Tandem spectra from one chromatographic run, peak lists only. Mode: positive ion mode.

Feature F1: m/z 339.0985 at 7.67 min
mz,intensity
85.0320,3
89.0395,3
97.0299,3
117.0327,5
145.0291,21
177.0549,100
178.0603,15
225.0379,3
321.0927,3

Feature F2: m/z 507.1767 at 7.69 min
mz,intensity
69.0335,6
154.1239,5
177.0549,100
178.0551,20
339.1109,19
340.1066,9
346.1866,6
471.1571,5

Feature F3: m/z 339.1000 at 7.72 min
mz,intensity
69.0381,3
97.0290,5
145.0275,29
146.0333,3
177.0558,100
178.0626,12

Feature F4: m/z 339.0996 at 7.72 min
mz,intensity
89.0427,3
97.0270,9
145.0296,27
149.0632,4
177.0546,100
178.0578,13

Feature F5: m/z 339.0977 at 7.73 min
mz,intensity
85.0300,4
97.0300,8
99.0433,4
117.0393,7
145.0291,24
177.0562,100
178.0597,13

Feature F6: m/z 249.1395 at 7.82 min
mz,intensity
67.0537,8
79.0528,9
81.0706,5
83.0498,100
91.0526,11
93.0677,8
95.0849,8
105.0690,5
107.0824,5
109.0950,5
111.0438,11
119.0851,18
120.0866,7
121.1018,10
147.0835,7
157.0775,6
175.0747,6
175.1128,5

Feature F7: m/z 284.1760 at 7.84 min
mz,intensity
81.0697,7
83.0491,100
93.0718,14
95.0488,11
105.0713,9
107.0866,8
109.1019,9
119.0847,12
121.1020,8
137.0968,7
147.0800,23
149.0994,8
151.0747,8
157.0642,8
165.0922,23
175.0772,29
193.0851,27
211.0932,6

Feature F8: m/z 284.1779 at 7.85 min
mz,intensity
79.0515,13
83.0489,100
91.0543,16
93.0714,27
105.0687,10
109.0975,12
111.0431,11
119.0855,28
121.0661,9
121.0997,12
137.0989,8
147.0860,19
149.0957,14
157.0631,13
165.0908,21
166.0969,10
175.0748,44
193.0878,34

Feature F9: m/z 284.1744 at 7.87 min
mz,intensity
79.0558,10
83.0490,100
84.0536,8
93.0715,16
95.0515,18
105.0692,10
107.0870,10
109.0995,7
111.0462,9
119.0902,15
121.1016,15
137.0991,12
147.0804,30
149.0954,11
165.0886,23
175.0759,33
193.0920,32
211.0985,17

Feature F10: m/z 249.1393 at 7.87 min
mz,intensity
79.0573,6
81.0707,3
83.0490,100
84.0533,9
91.0547,12
93.0721,10
95.0472,4
95.0865,3
105.0736,7
107.0512,3
107.0843,8
111.0437,8
119.0839,11
131.0812,4
147.0772,6
149.0990,7
151.0680,3
175.0762,3

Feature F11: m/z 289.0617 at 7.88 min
mz,intensity
111.0020,4
117.0376,6
123.0457,6
135.0453,12
139.0412,6
145.0325,12
153.0175,100
154.0196,12
163.0387,76
164.0392,6
179.0348,6
271.0512,4

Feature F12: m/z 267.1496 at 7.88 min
mz,intensity
79.0537,7
83.0491,100
84.0531,8
91.0527,8
93.0671,11
95.0497,13
95.0863,6
105.0711,7
111.0480,7
119.0855,22
121.1023,5
135.0805,5
147.0819,17
147.1055,10
149.0952,11
175.0747,9
193.0827,17
211.0879,5

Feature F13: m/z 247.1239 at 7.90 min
mz,intensity
79.0551,5
83.0484,100
91.0576,4
93.0705,7
105.0691,8
107.0914,3
111.0447,7
117.0677,5
119.0865,11
131.0832,5
135.0827,3
143.0818,3
147.0821,4
149.0967,25
156.0945,3
157.0973,3
173.0607,5
175.0862,4

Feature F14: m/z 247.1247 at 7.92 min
mz,intensity
67.0535,12
83.0484,100
84.0537,10
93.0755,6
95.0882,4
105.0713,15
107.0890,11
111.0422,9
117.0747,7
119.0871,6
121.0978,5
128.0606,4
131.0863,7
143.0866,5
147.0825,8
149.0944,32
173.0600,4
175.0912,10

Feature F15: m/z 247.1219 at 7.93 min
mz,intensity
67.0552,5
79.0520,7
83.0481,100
84.0501,7
93.0676,5
95.0527,8
97.0266,5
105.0686,11
119.0849,8
121.1001,5
123.0806,5
129.0743,5
131.0814,7
135.0795,5
147.0754,6
149.0950,14
161.1168,6
201.1283,5

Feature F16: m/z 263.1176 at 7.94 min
mz,intensity
67.0536,17
79.0521,13
83.0490,100
93.0710,9
95.0481,7
95.0870,12
97.0275,12
105.0731,13
107.0875,8
111.0453,32
117.0720,6
119.0855,8
133.0636,9
149.0591,7
149.0977,12
151.0697,9
161.0887,8
173.0900,6

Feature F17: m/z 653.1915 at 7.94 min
mz,intensity
85.0266,6
129.0575,4
177.0540,7
178.0728,3
301.0216,4
345.1010,100
345.2485,4
346.1036,27
507.1459,50
508.1568,12
509.1766,5

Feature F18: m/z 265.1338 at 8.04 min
mz,intensity
69.0332,7
83.0489,100
91.0533,7
93.0700,7
97.0282,14
105.0701,8
107.0862,13
111.0426,9
117.0694,13
119.0867,7
121.0658,9
135.0794,15
145.0634,9
147.0803,11
149.0592,17
149.0963,25
163.0737,17
191.0742,7

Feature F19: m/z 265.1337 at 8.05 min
mz,intensity
67.0549,7
69.0322,8
83.0493,100
91.0545,11
93.0709,14
97.0282,10
105.0684,6
107.0842,12
111.0433,11
117.0705,9
119.0850,9
121.0644,13
135.0818,10
145.0641,6
147.0791,8
149.0608,14
149.0956,28
163.0784,10

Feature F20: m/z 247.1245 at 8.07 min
mz,intensity
79.0527,11
83.0497,100
84.0539,6
91.0550,12
93.0698,8
95.0850,9
105.0684,12
107.0865,20
117.0698,10
119.0874,5
121.0666,6
131.0822,10
135.0804,7
145.0709,6
149.0958,39
173.0573,7
185.0943,6
229.1173,6

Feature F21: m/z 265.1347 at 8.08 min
mz,intensity
69.0342,5
83.0492,100
84.0528,6
91.0532,7
93.0696,9
97.0286,12
105.0703,7
107.0861,9
111.0435,6
117.0697,6
119.0854,7
121.0650,10
135.0799,10
145.0647,7
147.0818,6
149.0594,16
149.0965,23
163.0772,9

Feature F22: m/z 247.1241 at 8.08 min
mz,intensity
69.0647,4
79.0553,5
83.0490,100
84.0531,6
91.0556,12
93.0717,8
105.0705,9
107.0478,4
107.0844,15
121.0678,5
130.0792,4
135.0808,5
145.0639,6
147.0794,6
149.0963,33
159.0766,5
173.0584,5
247.1225,6

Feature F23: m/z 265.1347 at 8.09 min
mz,intensity
67.0536,8
69.0331,5
79.0538,5
83.0492,100
84.0510,5
93.0697,8
97.0291,11
107.0862,8
111.0443,6
117.0701,5
119.0854,7
121.0639,10
135.0807,8
145.0658,6
147.0802,7
149.0590,15
149.0959,16
163.0743,10

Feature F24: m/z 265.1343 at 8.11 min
mz,intensity
67.0534,5
83.0489,100
84.0532,4
91.0542,6
93.0699,8
97.0288,10
105.0711,5
107.0864,10
111.0447,7
117.0696,6
119.0871,6
121.0646,9
135.0805,9
145.0654,5
147.0819,5
149.0611,11
149.0968,20
163.0760,8

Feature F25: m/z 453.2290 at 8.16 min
mz,intensity
116.0708,8
146.0706,3
188.0711,30
193.0906,6
205.0997,7
245.1296,100
245.2095,4
246.1303,12

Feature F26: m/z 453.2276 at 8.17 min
mz,intensity
116.0703,6
117.0816,3
149.0901,3
188.0732,21
189.0694,4
199.1430,4
245.1298,100
246.1327,15

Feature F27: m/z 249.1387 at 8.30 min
mz,intensity
67.0530,6
69.0032,5
83.0493,100
84.0527,5
91.0533,9
95.0855,6
105.0714,15
107.0863,10
109.0681,8
111.0434,17
119.0867,9
120.0928,9
129.0793,7
147.0846,9
149.0626,5
149.0909,7
151.0751,7
165.0770,5

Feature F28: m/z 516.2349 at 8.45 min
mz,intensity
81.0692,13
95.0877,18
105.0713,14
109.1010,18
133.1016,21
135.1177,18
139.0777,14
145.1031,14
151.0737,15
177.0919,32
187.1464,31
189.1652,32
191.1082,23
215.1424,74
233.1522,100
234.1603,24
257.1495,20
323.1650,30

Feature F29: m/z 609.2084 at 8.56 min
mz,intensity
71.0485,10
83.0472,5
85.0277,17
129.0559,20
147.0626,22
209.0445,9
301.1085,100
302.1099,15
302.2082,5
303.1141,7
343.1123,9
427.1441,6

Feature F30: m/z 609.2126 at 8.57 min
mz,intensity
71.0493,12
85.0296,22
129.0548,12
147.0665,18
173.1396,4
301.1096,100
302.1098,22
303.1066,5
313.1060,3
325.1406,4
343.1168,5
343.1667,4
367.1194,4
411.1576,3
427.1350,3
429.1603,4
445.1430,5

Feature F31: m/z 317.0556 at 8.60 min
mz,intensity
245.0805,6
274.0478,5
301.0343,7
302.0426,100
302.2003,6
303.0462,21

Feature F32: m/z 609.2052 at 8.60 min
mz,intensity
71.0483,16
85.0272,28
129.0565,17
147.0652,19
209.0344,5
234.0738,4
277.0604,6
301.1083,100
302.1125,21
427.1286,7
445.2766,4

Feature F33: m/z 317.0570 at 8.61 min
mz,intensity
153.0228,2
173.0535,2
181.0458,2
200.1153,2
228.0435,3
244.0372,2
245.0809,2
274.0515,4
285.0461,2
301.0339,6
302.0439,100
302.1647,3
303.0481,17
304.0518,3

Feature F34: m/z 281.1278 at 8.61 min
mz,intensity
67.0554,5
83.0489,100
91.0593,5
95.0868,16
97.0287,10
105.0701,4
107.0850,6
108.0873,5
111.0418,7
121.0619,4
123.0449,7
123.0810,10
133.0590,5
135.0787,6
138.0319,4
149.0976,7
171.1119,4
199.1125,5

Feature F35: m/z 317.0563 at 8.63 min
mz,intensity
153.0195,1
228.0406,2
257.0340,1
274.0443,5
301.0340,6
302.0435,100
303.0424,16
304.0552,3

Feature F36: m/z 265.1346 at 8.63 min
mz,intensity
67.0532,10
79.0548,16
83.0491,100
84.0546,9
91.0549,13
95.0832,8
105.0778,10
107.0870,18
117.0682,12
119.0835,13
131.0856,8
131.1048,10
133.1006,8
143.0874,11
145.0629,10
149.0961,74
150.0997,21
219.1866,8

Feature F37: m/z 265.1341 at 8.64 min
mz,intensity
79.0544,10
81.0689,10
83.0494,100
84.0530,8
91.0540,11
93.0709,12
97.0279,13
105.0698,12
107.0866,36
117.0720,9
119.0878,17
121.0967,11
135.0810,18
149.0975,87
150.1001,19
159.1116,8
173.1447,9
180.1020,8

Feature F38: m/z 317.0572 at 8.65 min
mz,intensity
91.0525,1
137.0217,2
151.0863,1
191.9959,1
228.0368,2
229.0488,1
229.0872,1
256.0432,1
257.0500,1
272.0906,1
274.0592,3
285.0435,1
301.0305,6
302.0430,100
302.2463,1
303.0488,19
304.0462,2

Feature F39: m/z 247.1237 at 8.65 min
mz,intensity
79.0550,14
81.0693,5
83.0479,36
91.0551,11
93.0701,8
105.0704,10
107.0856,28
117.0698,9
121.0652,6
131.0844,13
135.0815,16
136.0900,7
143.0851,7
145.0656,6
147.0776,6
149.0963,100
150.1019,12
173.0601,10

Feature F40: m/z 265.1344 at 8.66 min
mz,intensity
79.0535,7
83.0487,100
91.0556,13
93.0689,12
97.0278,9
105.0692,16
107.0852,27
109.0636,6
119.0868,8
121.0650,6
121.0998,9
131.0847,10
135.0807,15
143.0842,6
147.0831,9
149.0970,99
150.1014,14
159.0803,9

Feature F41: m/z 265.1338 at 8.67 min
mz,intensity
79.0525,10
83.0499,79
91.0545,17
93.0709,15
105.0703,9
107.0860,40
117.0703,8
121.0661,8
121.1007,12
131.0856,7
133.0995,8
135.0807,11
145.0659,7
149.0965,100
150.0996,15
159.1146,7
173.0610,6
201.1255,8

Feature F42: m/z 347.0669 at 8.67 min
mz,intensity
83.0490,7
123.0423,23
149.0239,58
150.0286,6
151.0376,7
153.0181,97
154.0200,11
167.0353,10
195.0268,17
203.0339,6
231.0670,61
232.0677,10
255.1316,6
259.0608,100
260.0645,22
287.0535,37
288.0664,6
305.0698,8

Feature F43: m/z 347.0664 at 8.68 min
mz,intensity
111.0424,3
123.0451,18
135.0412,3
149.0244,39
150.0252,7
153.0184,100
154.0210,6
161.0310,5
167.0336,5
195.0292,16
203.0337,8
231.0666,53
232.0665,11
259.0607,84
260.0641,12
287.0569,32
288.0570,6
305.0629,8

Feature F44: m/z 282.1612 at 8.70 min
mz,intensity
79.0549,4
83.0493,100
84.0535,6
91.0535,3
93.0700,5
105.0689,9
107.0867,14
121.1017,4
131.0817,4
133.0645,4
135.0797,6
147.0797,4
149.0967,64
150.1026,6
173.0605,5
201.1278,6
229.1234,5
247.1340,9

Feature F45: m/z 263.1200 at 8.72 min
mz,intensity
67.0536,6
79.0546,10
83.0489,93
91.0535,15
93.0698,11
105.0717,9
107.0853,28
117.0722,8
119.0845,7
121.0626,6
121.0999,6
131.0842,7
135.0809,8
145.0629,5
145.1056,6
149.0959,100
173.0586,5
201.1312,5

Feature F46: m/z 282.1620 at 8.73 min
mz,intensity
79.0523,4
83.0493,100
84.0527,5
93.0683,4
107.0478,3
107.0864,12
111.0462,4
117.0737,3
133.0649,3
144.0868,3
145.0956,5
147.0796,3
149.0957,59
150.1025,7
173.0599,6
201.1260,5
229.1219,4
247.1291,8

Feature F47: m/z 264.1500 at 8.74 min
mz,intensity
67.0540,7
79.0525,11
81.0699,8
83.0499,82
84.0518,7
91.0545,12
93.0683,9
105.0685,14
107.0848,27
117.0685,6
119.0866,9
121.0669,8
121.0996,8
131.0823,8
135.0804,10
149.0956,100
150.0994,13
180.1022,12

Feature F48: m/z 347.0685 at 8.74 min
mz,intensity
123.0430,24
149.0237,57
149.0952,4
153.0191,100
154.0240,13
167.0395,5
179.0396,4
195.0326,18
203.0341,7
213.0491,4
231.0629,57
232.0753,8
259.0606,100
260.0662,22
287.0545,48
288.0587,9
305.0661,9
305.1298,5

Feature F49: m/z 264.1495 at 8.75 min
mz,intensity
79.0538,8
83.0492,100
91.0552,13
93.0694,14
105.0697,15
107.0847,30
109.0995,8
117.0695,8
119.0910,7
121.1027,7
131.0856,7
134.0962,7
135.0797,15
136.0850,7
149.0976,87
150.1010,12
162.0891,10
180.1030,18

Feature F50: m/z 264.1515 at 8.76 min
mz,intensity
83.0488,100
84.0492,9
93.0705,14
95.0501,10
95.0845,12
105.0714,17
107.0839,21
111.0448,9
117.0708,10
119.0857,13
123.0485,8
134.0964,15
135.0816,17
149.0976,40
150.1006,8
161.0620,16
162.0916,13
180.1025,50

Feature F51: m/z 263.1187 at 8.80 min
mz,intensity
67.0546,6
79.0534,6
83.0492,100
84.0517,7
91.0542,8
93.0704,5
97.0282,7
105.0697,19
107.0865,7
123.0436,10
133.0652,11
149.0948,6
151.0732,5
161.0605,29
162.0921,6
179.0733,6
180.1016,12
189.0560,6

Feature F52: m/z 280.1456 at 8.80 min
mz,intensity
83.0491,100
84.0527,8
95.0489,8
97.0291,9
105.0694,7
107.0857,7
111.0422,7
119.0876,7
123.0448,6
123.0838,8
133.0640,7
135.0828,6
149.0945,9
151.0777,6
161.0606,21
179.0705,9
189.0580,10
207.0685,7

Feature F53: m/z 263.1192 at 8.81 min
mz,intensity
67.0549,4
79.0534,5
83.0491,100
84.0519,4
91.0547,8
95.0497,4
95.0864,6
97.0280,7
105.0693,15
123.0442,7
123.0798,6
133.0643,14
135.0808,4
151.0743,4
161.0592,29
179.0703,4
180.1027,8
189.0569,4

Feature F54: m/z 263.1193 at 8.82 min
mz,intensity
67.0534,4
79.0550,4
83.0488,100
84.0516,4
91.0548,9
95.0854,5
97.0280,6
105.0695,16
111.0437,4
123.0443,9
123.0805,4
133.0654,14
151.0746,4
161.0598,38
162.0625,6
179.0695,6
180.1026,5
189.0548,5

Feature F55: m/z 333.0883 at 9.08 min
mz,intensity
79.0562,6
119.0498,13
147.0551,10
153.0176,100
154.0197,7
171.0296,5
175.0382,39
179.0295,11
181.0858,6
192.0359,5
207.0672,42
208.1010,6
283.0578,6

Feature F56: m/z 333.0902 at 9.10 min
mz,intensity
91.0570,5
119.0508,10
147.0452,12
153.0206,100
154.0206,6
157.0403,7
167.0686,6
175.0384,38
179.0324,19
207.0691,33
300.0724,5
315.0843,5

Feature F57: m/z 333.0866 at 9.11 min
mz,intensity
83.0471,11
91.0543,8
119.0482,9
147.0465,13
149.0610,6
153.0184,100
154.0234,9
167.0701,17
175.0376,47
176.0475,5
179.0365,19
180.0357,7
181.0977,8
207.0679,54
208.0652,13
315.0894,5

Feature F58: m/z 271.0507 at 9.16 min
mz,intensity
81.0670,23
147.0475,24
153.0193,100
165.0009,23

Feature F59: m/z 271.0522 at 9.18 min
mz,intensity
80.9701,22
119.0482,39
153.0165,100
227.1945,25

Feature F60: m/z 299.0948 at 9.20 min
mz,intensity
69.0321,7
83.0490,100
99.0386,6
119.0894,5
133.0685,11
149.0972,9
157.0242,6
167.0345,11
172.9982,6
179.0610,5
197.0922,5
215.0495,12
231.1645,6
243.0492,5

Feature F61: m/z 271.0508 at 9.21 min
mz,intensity
111.0250,29
119.0531,44
133.1013,26
153.0167,100
229.0446,23

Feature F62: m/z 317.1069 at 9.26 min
mz,intensity
65.0426,4
69.0312,14
83.0488,100
84.0524,8
97.0286,3
113.0604,4
125.0583,4
131.0045,3
133.0646,6
143.0888,4
149.0973,11
153.0869,5
173.0018,4
183.0225,3
185.0321,3
197.0348,4
215.0497,7
243.0423,4

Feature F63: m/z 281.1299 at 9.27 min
mz,intensity
83.0487,100
84.0511,11
105.0688,17
107.0875,8
117.0680,10
119.0835,8
121.0633,17
131.0816,7
133.1020,9
135.0795,14
147.0803,8
149.0594,9
149.0963,42
150.1002,12
159.1243,7
173.0981,10
179.0745,7
199.1124,8

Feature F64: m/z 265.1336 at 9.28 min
mz,intensity
69.0730,8
83.0496,100
84.0511,9
91.0529,18
105.0719,11
107.0824,20
111.0452,10
121.1030,8
133.0639,6
135.0814,9
144.0966,6
147.0816,6
149.0967,35
150.0999,6
159.0832,6
163.0721,6
165.0567,9
173.1364,6

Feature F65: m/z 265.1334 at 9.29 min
mz,intensity
69.0652,5
79.0549,7
83.0488,100
84.0508,8
91.0548,15
93.0693,9
95.0865,11
107.0868,11
117.0703,5
119.0846,5
121.0646,5
133.0970,5
135.0820,6
145.0609,5
145.1005,6
149.0978,39
150.0976,5
173.1265,7

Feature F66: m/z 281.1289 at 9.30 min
mz,intensity
83.0495,100
91.0550,10
93.0686,8
95.0525,7
105.0710,9
107.0853,10
109.0617,7
119.0861,7
121.0633,8
131.0867,7
133.0633,8
137.0565,6
145.0639,8
145.1030,7
147.0794,11
149.0963,59
171.1167,7
199.1084,10

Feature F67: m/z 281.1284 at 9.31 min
mz,intensity
83.0484,100
84.0512,8
91.0549,10
93.0695,18
105.0712,12
107.0827,13
119.0837,10
121.0645,8
123.0796,9
133.0616,9
145.0662,7
147.0791,9
149.0970,64
150.0969,9
171.0436,12
171.1189,8
189.0528,10
199.1073,7

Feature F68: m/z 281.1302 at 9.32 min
mz,intensity
83.0481,100
91.0544,11
93.0711,10
95.0847,9
105.0728,11
107.0868,22
109.0628,9
121.1013,7
123.0776,10
129.0683,9
135.0816,12
143.0930,9
149.0963,40
151.0758,7
185.0888,8
199.1197,10
201.1258,7
227.1125,8

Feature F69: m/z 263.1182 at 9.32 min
mz,intensity
67.0523,16
83.0482,100
91.0560,14
93.0689,11
95.0507,9
95.0867,23
97.0259,15
105.0699,22
107.0849,21
111.0447,57
119.0842,13
121.0625,9
121.1054,11
123.0812,17
133.0651,12
149.0972,36
161.0616,12
199.1143,10

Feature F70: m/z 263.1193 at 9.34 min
mz,intensity
67.0551,26
83.0500,100
91.0549,19
93.0704,14
95.0497,13
95.0854,33
97.0281,37
105.0696,49
107.0851,30
111.0438,82
119.0859,28
123.0429,19
133.0635,27
133.1031,12
149.0943,44
151.0751,16
159.1070,12
164.0732,11

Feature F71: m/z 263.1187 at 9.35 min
mz,intensity
67.0535,26
81.0689,13
83.0488,88
84.0512,13
95.0864,49
97.0286,32
105.0719,26
107.0852,18
111.0446,100
119.0845,15
121.0708,12
123.0766,21
133.0656,20
147.0847,16
149.0970,16
151.0752,10
161.0622,11
199.1122,15

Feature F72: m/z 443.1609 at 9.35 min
mz,intensity
229.0855,28
245.0797,7
247.0970,11
291.1028,12
293.1097,7
308.1315,6
319.0991,10
320.1015,7
323.1308,14
336.0990,6
337.1067,10
351.1229,14
352.1241,7
353.1366,6
368.1262,24
383.1470,100
384.1551,20
385.1320,6

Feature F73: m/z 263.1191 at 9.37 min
mz,intensity
67.0535,23
83.0491,56
91.0565,8
93.0704,9
95.0859,34
97.0283,29
105.0708,31
107.0857,13
111.0441,100
112.0485,6
123.0435,9
123.0799,15
125.0965,8
133.0647,32
149.0960,12
151.0781,6
161.0589,13
189.0562,7

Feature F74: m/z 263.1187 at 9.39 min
mz,intensity
67.0538,22
83.0494,58
95.0480,6
95.0864,33
97.0294,27
105.0700,26
107.0869,13
111.0442,100
119.0888,7
123.0441,12
123.0806,13
125.0945,7
133.0650,29
137.0608,6
147.0806,8
149.0960,13
161.0603,19
189.1258,11

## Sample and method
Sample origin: Myoporum tetrandrum
Instrument: micrOTOF-Q II
Material: leaf extract
Phylogenetic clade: ag
Setting: southwestern temperate
Study: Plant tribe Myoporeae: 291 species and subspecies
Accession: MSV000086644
